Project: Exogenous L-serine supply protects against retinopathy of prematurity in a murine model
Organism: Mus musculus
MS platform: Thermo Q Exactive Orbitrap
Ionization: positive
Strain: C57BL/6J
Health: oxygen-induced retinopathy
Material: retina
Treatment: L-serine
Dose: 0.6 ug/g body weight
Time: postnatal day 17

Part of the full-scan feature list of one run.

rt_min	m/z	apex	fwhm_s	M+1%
6.53	346.0724	2.6e4	24	-
6.55	137.0584	2.1e5	16	-
6.55	119.0352	9.2e4	16	-
6.57	220.1758	9.5e4	11	-
6.57	220.0594	6.5e4	18	-
6.57	217.1174	3.6e4	26	-
6.57	203.0904	2.5e4	22	-
6.60	271.0912	1.0e5	18	17
6.60	188.1637	3.9e4	16	-
6.62	139.0498	2.1e5	16	7
6.62	244.1533	8.1e4	22	-
6.62	176.0369	5.0e4	27	-
6.62	259.0761	3.2e4	24	-
6.62	185.0994	2.9e4	24	-
6.64	333.1079	2.5e4	12	-
6.64	293.0731	2.2e4	14	-
6.66	245.0758	2.1e5	15	11
6.66	152.0561	5.7e4	35	-
6.66	275.0740	3.2e4	12	-
6.66	113.0562	2.4e4	14	-
6.68	90.0553	1.4e5	38	-
6.68	131.1559	9.3e4	20	-
6.68	387.0819	3.3e4	14	-
6.68	192.0858	2.5e4	17	-
6.68	84.6837	2.1e4	12	-
6.71	137.0454	1.9e5	17	5
6.71	132.0652	1.1e5	25	-
6.71	314.0904	8.8e4	17	-
6.71	371.0311	4.7e4	14	-
6.71	142.0859	4.4e4	23	-
6.71	274.1095	4.2e4	27	-
6.71	283.0316	3.3e4	14	-
6.71	481.1042	3.0e4	12	-
6.71	511.1262	3.0e4	12	-
6.71	146.1171	2.5e4	23	-
6.71	533.1089	2.5e4	17	-
6.71	519.1127	2.5e4	10	-
6.71	149.0453	2.5e4	13	-
6.71	205.0633	2.4e4	19	-
6.71	269.1596	2.3e4	14	-
6.71	204.0292	2.3e4	16	-
6.71	305.0134	2.1e4	23	-
6.73	189.1226	1.9e5	61	-
6.73	96.0083	4.9e4	15	-
6.73	449.0086	4.4e4	14	-
6.73	200.0909	3.1e4	21	-
6.73	133.0493	2.5e4	13	-
6.73	167.0687	2.2e4	13	-
6.77	289.0394	4.0e4	25	-
6.79	145.0137	4.0e4	10	-
6.81	164.0369	3.2e4	18	-
6.81	235.0599	2.3e4	36	-
6.83	281.0472	9.2e4	31	-
6.83	349.0732	6.5e4	32	-
6.83	263.0366	3.6e4	21	-
6.83	146.0265	3.4e4	19	-
6.83	307.0263	2.9e4	41	-
6.85	150.0545	2.0e5	18	-
6.85	168.0652	1.5e5	18	11
6.85	298.1134	7.9e4	18	12
6.90	199.0080	4.0e4	26	-
6.90	226.0813	3.9e4	15	-
6.90	236.0578	2.6e4	22	-
6.92	120.0111	2.1e5	123	-
6.92	229.0494	1.9e5	18	8
6.92	197.9876	1.2e5	53	-
6.92	330.0585	1.0e5	22	21
6.92	223.0443	9.0e4	30	-
6.92	239.0003	7.0e4	53	-
6.92	190.0500	5.0e4	50	-
6.92	335.0576	4.5e4	14	-
6.92	374.1044	3.0e4	19	-
6.92	174.9718	2.6e4	17	-
6.94	103.9554	1.4e5	41	-
6.94	240.1008	9.1e4	19	-
6.94	144.9500	4.4e4	27	-
6.94	146.9473	2.5e4	52	-
6.96	120.0654	4.0e4	18	-
6.96	138.0543	3.3e4	7	-
6.98	144.0651	6.4e4	21	-
6.98	249.0235	2.4e4	49	-
6.98	115.0502	2.3e4	13	-
6.98	334.1119	2.1e4	10	-
7.01	85.0288	1.5e5	9	-
7.01	162.0754	9.4e4	17	-
7.01	175.0415	9.0e4	17	-
7.01	413.1225	6.5e4	12	17
7.01	145.9787	3.8e4	91	-
7.01	100.0395	3.1e4	17	-
7.01	631.8018	2.5e4	14	-
7.03	114.0437	1.3e5	5	-
7.03	232.0885	1.3e5	10	-
7.03	136.0369	3.0e4	6	-
7.03	279.5765	2.2e4	5	-
7.03	133.9973	2.2e4	5	-
7.05	262.1096	4.2e4	15	-
7.05	137.1033	3.7e4	17	-
7.05	69.8938	3.0e4	6	-
7.05	78.3271	2.3e4	20	-
7.07	139.0495	2.3e5	17	-
7.07	232.2180	1.3e5	21	-
7.07	146.0807	1.1e5	52	-
7.07	240.1081	7.8e4	17	-
7.07	159.0636	5.8e4	18	-
7.07	144.1016	5.0e4	22	-
7.07	120.0386	4.5e4	14	-
7.07	251.1068	3.6e4	16	-
7.07	157.2616	3.1e4	21	-
7.07	196.9828	2.9e4	9	-
7.07	84.6838	2.5e4	9	-
7.07	69.8675	2.5e4	27	-
7.09	173.0803	6.8e4	21	-
7.09	215.1381	4.7e4	19	-
7.09	311.0390	4.4e4	16	-
7.09	221.8511	3.2e4	6	-
7.09	328.9254	3.1e4	18	-
7.09	353.8386	2.9e4	26	-
7.09	78.3598	2.7e4	8	-
7.09	489.7717	2.2e4	10	-
7.11	85.0288	2.3e5	10	-
7.11	94.0403	1.5e5	16	-
7.11	132.1017	1.2e5	32	-
7.11	181.0089	9.2e4	13	-
7.11	136.6002	6.3e4	14	-
7.11	137.4926	5.7e4	15	-
7.11	136.0372	5.6e4	14	-
7.11	84.6827	5.4e4	17	-
7.11	144.9500	4.5e4	25	-
7.11	335.0048	4.5e4	17	-
7.11	115.5391	3.3e4	26	-
7.11	330.9236	3.1e4	22	-
7.11	296.0623	2.7e4	16	-
7.11	187.1548	2.6e4	14	-
7.11	279.5789	2.5e4	18	-
7.11	252.1081	2.4e4	44	-
7.11	67.3105	2.2e4	12	-
7.11	69.8682	2.1e4	16	-
7.11	574.7961	2.1e4	11	-
7.13	239.9930	1.8e5	17	11
7.13	86.0604	1.8e5	21	-
7.13	115.0632	1.8e5	14	-
7.13	128.0705	8.9e4	91	-
7.13	133.9981	3.2e4	16	-
7.13	574.8058	3.2e4	8	-
7.13	684.0607	3.1e4	9	-
7.13	629.0483	3.1e4	21	-
7.13	337.0028	3.0e4	10	-
7.13	226.4581	2.9e4	17	-
7.13	136.6053	2.7e4	13	-
7.13	78.3574	2.4e4	21	-
7.13	827.7058	2.4e4	9	-
7.13	905.8378	2.3e4	11	-
7.13	67.0292	2.3e4	13	-
7.15	160.0242	8.9e4	17	-
7.15	120.0192	5.9e4	17	-
7.15	123.0843	4.2e4	26	-
7.15	435.1353	3.9e4	24	-
7.15	132.9645	3.5e4	91	-
7.15	78.3599	3.2e4	22	-
7.15	236.9154	3.0e4	62	-
7.15	88.4603	2.6e4	24	-
7.18	114.0446	1.6e5	5	-
7.18	137.1611	5.2e4	13	-
7.18	84.6819	4.3e4	17	-
7.18	137.1042	3.9e4	7	-
7.18	462.1613	3.2e4	18	-
7.18	78.3578	3.0e4	17	-
7.18	137.0662	2.5e4	18	-
7.18	136.9627	2.5e4	9	-
7.20	132.0653	1.6e5	16	-
7.20	73.0765	9.4e4	5	-
7.20	97.0763	8.1e4	11	-
7.20	112.0870	5.8e4	7	-
7.20	78.3584	5.2e4	16	-
7.20	88.4589	4.3e4	10	-
7.20	69.8938	4.1e4	19	-
7.20	100.6468	4.0e4	26	-
7.20	72.0449	3.9e4	21	-
7.20	139.0173	3.3e4	55	-
7.20	141.1381	3.2e4	154	-
7.20	115.5381	3.0e4	27	-
7.20	303.1209	2.9e4	8	-
7.20	78.3281	2.9e4	9	-
7.20	186.0574	2.2e4	15	-
7.20	86.1584	2.2e4	21	-
7.22	114.0551	2.0e5	17	-
7.22	193.0633	5.8e4	17	-
7.22	170.9692	5.6e4	12	-
7.22	84.6837	4.9e4	12	-
7.22	311.1472	4.4e4	8	-
7.22	100.6475	3.3e4	19	-
7.22	574.7812	3.2e4	5	-
7.22	69.8945	2.6e4	21	-
7.22	83.7902	2.4e4	13	-
7.22	67.6148	2.4e4	17	-
7.22	353.8420	2.2e4	15	-
7.24	256.1169	4.4e4	14	-
7.24	88.4597	3.5e4	18	-
7.24	211.0704	3.4e4	11	-
7.24	138.0655	3.1e4	11	-
